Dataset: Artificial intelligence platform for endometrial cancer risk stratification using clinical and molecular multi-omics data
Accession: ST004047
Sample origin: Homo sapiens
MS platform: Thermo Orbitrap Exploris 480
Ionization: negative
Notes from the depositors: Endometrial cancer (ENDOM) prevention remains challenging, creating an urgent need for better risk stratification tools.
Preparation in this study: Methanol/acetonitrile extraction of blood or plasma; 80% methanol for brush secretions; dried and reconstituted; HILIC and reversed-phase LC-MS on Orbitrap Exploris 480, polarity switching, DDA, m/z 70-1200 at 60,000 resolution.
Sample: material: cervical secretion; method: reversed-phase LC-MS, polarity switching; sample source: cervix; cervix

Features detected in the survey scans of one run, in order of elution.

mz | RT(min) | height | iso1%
785.046 | 3.80 | 5.5e5 | -
759.903 | 3.80 | 5.3e5 | 92
785.382 | 3.80 | 3.7e5 | -
458.262 | 3.81 | 1.7e6 | 23
610.321 | 3.81 | 6.2e5 | 62
332.125 | 3.81 | 4.3e5 | -
709.643 | 3.82 | 4.9e5 | 107
1064.969 | 3.82 | 4.7e5 | 130
462.203 | 3.82 | 4.2e5 | -
375.129 | 3.82 | 4.0e5 | -
268.008 | 3.82 | 3.8e5 | -
312.077 | 3.82 | 3.3e5 | -
252.088 | 3.83 | 1.2e6 | 17
183.030 | 3.83 | 9.3e5 | -
194.046 | 3.83 | 6.9e5 | -
384.154 | 3.83 | 5.4e5 | -
586.131 | 3.83 | 3.4e5 | -
359.193 | 3.83 | 3.2e5 | -
883.449 | 3.84 | 1.0e6 | 86
468.688 | 3.84 | 5.8e5 | 43
297.066 | 3.84 | 5.7e5 | -
693.345 | 3.84 | 4.1e5 | 88
916.400 | 3.84 | 3.9e5 | 59
681.850 | 3.86 | 4.2e5 | 71
342.167 | 3.86 | 4.0e5 | -
165.019 | 3.86 | 3.7e5 | -
377.183 | 3.86 | 3.2e5 | -
644.381 | 3.87 | 1.5e6 | 39
559.273 | 3.88 | 6.8e5 | 27
405.143 | 3.88 | 5.9e5 | -
515.283 | 3.88 | 4.0e5 | 25
326.208 | 3.88 | 3.5e5 | -
559.310 | 3.89 | 1.7e6 | 29
103.040 | 3.89 | 1.5e6 | -
211.059 | 3.89 | 8.3e5 | -
287.045 | 3.89 | 3.8e5 | -
641.290 | 3.89 | 3.2e5 | -
96.970 | 3.90 | 1.6e6 | -
188.093 | 3.90 | 1.3e6 | -
241.069 | 3.90 | 3.5e5 | -
